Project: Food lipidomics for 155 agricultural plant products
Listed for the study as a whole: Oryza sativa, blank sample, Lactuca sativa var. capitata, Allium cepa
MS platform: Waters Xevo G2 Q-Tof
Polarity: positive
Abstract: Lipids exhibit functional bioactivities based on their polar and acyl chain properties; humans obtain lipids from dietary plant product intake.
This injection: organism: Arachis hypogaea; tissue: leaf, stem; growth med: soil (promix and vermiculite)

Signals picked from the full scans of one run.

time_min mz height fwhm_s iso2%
7.31 1470.026 1.4e3 10 -
7.31 982.289 9.2e2 2 -
7.31 894.530 6.7e2 2 -
7.31 747.605 6.1e2 3 -
7.31 565.558 4.3e2 4 -
7.31 654.420 4.1e2 2 -
7.31 896.541 3.8e2 1 -
7.31 114.093 3.2e2 5 -
7.31 710.651 7.6e2 1 -
7.31 871.694 6.6e2 5 -
7.31 757.552 5.2e2 4 -
7.31 698.634 4.4e2 2 -
7.31 673.490 4.1e2 4 -
7.31 551.430 1.0e3 3 -
7.31 188.960 8.1e2 12 -
7.31 982.252 6.8e2 2 -
7.31 1038.891 4.4e2 2 -
7.31 907.755 4.2e2 2 -
7.31 724.683 3.9e2 3 -
7.31 890.052 3.9e2 2 -
7.32 912.746 7.8e2 2 -
7.32 784.585 6.0e2 2 -
7.32 704.626 5.2e2 3 -
7.32 622.598 4.6e2 2 -
7.32 301.218 4.2e2 2 -
7.32 691.522 4.0e2 2 -
7.32 111.093 8.6e2 20 -
7.32 429.370 5.8e2 3 -
7.32 719.455 4.9e2 2 -
7.32 718.548 4.3e2 12 -
7.32 128.109 4.3e2 10 -
7.32 891.038 4.0e2 4 -
7.32 897.027 3.8e2 2 -
7.32 909.758 3.3e2 6 -
7.33 170.129 9.3e2 31 -
7.33 729.690 9.2e2 6 -
7.33 575.511 5.9e2 2 -
7.33 731.714 5.7e2 2 -
7.33 392.288 5.6e2 7 -
7.33 902.037 5.4e2 11 -
7.33 867.720 1.7e3 5 -
7.33 866.743 1.6e3 4 -
7.33 730.691 9.3e2 5 -
7.33 338.341 4.4e2 19 -
7.33 709.614 3.6e2 4 -
7.34 465.503 1.6e3 5 -
7.34 397.379 1.1e3 2 -
7.34 1470.009 8.7e2 4 27
7.34 891.547 8.2e2 2 -
7.34 730.716 6.6e2 2 -
7.34 786.606 6.1e2 5 -
7.34 507.552 5.0e2 2 -
7.34 870.692 4.4e2 2 -
7.34 1467.998 4.1e2 3 -
7.34 784.564 4.0e2 5 -
7.34 702.682 3.5e2 3 -
7.34 758.556 1.3e3 6 -
7.34 453.374 1.1e3 4 -
7.34 927.762 6.4e2 4 -
7.34 167.036 4.7e2 8 -
7.34 846.784 4.4e2 5 -
7.34 847.766 4.3e2 4 -
7.34 1012.830 3.4e2 8 -
7.35 814.678 6.7e2 3 -
7.35 1012.847 5.4e2 5 -
7.35 128.106 5.4e2 6 -
7.35 415.395 5.1e2 4 -
7.35 780.562 4.8e2 15 -
7.35 430.376 4.1e2 5 -
7.35 611.564 3.7e2 10 -
7.36 1466.962 3.6e2 4 -
7.36 464.517 7.8e2 6 -
7.36 301.215 5.7e2 5 -
7.36 611.546 5.5e2 4 -
7.36 902.759 4.7e2 4 -
7.37 550.554 1.9e3 4 -
7.37 616.564 1.8e3 5 -
7.37 756.550 1.1e3 3 -
7.37 169.134 7.5e2 29 -
7.37 534.538 4.4e2 2 -
7.37 203.179 4.0e2 2 -
7.37 602.583 3.8e2 4 -
7.37 429.377 3.7e2 3 -
7.38 533.526 1.0e3 5 -
7.38 813.658 7.6e2 10 -
7.38 617.580 5.5e2 5 -
7.38 718.514 5.4e2 4 -
7.38 724.676 4.5e2 6 -
7.38 714.671 3.9e2 6 -
7.39 920.308 1.6e3 4 68
7.39 695.464 4.3e2 7 -
7.41 914.784 1.7e3 6 -
7.41 1469.045 4.3e2 14 -
7.42 907.757 9.6e2 6 -
7.42 891.055 8.1e2 6 -
7.42 908.740 5.6e2 8 -
7.42 1024.844 5.4e2 6 -
7.42 913.753 4.2e2 6 -
7.42 870.698 3.9e2 10 -
7.42 689.497 3.2e2 11 -
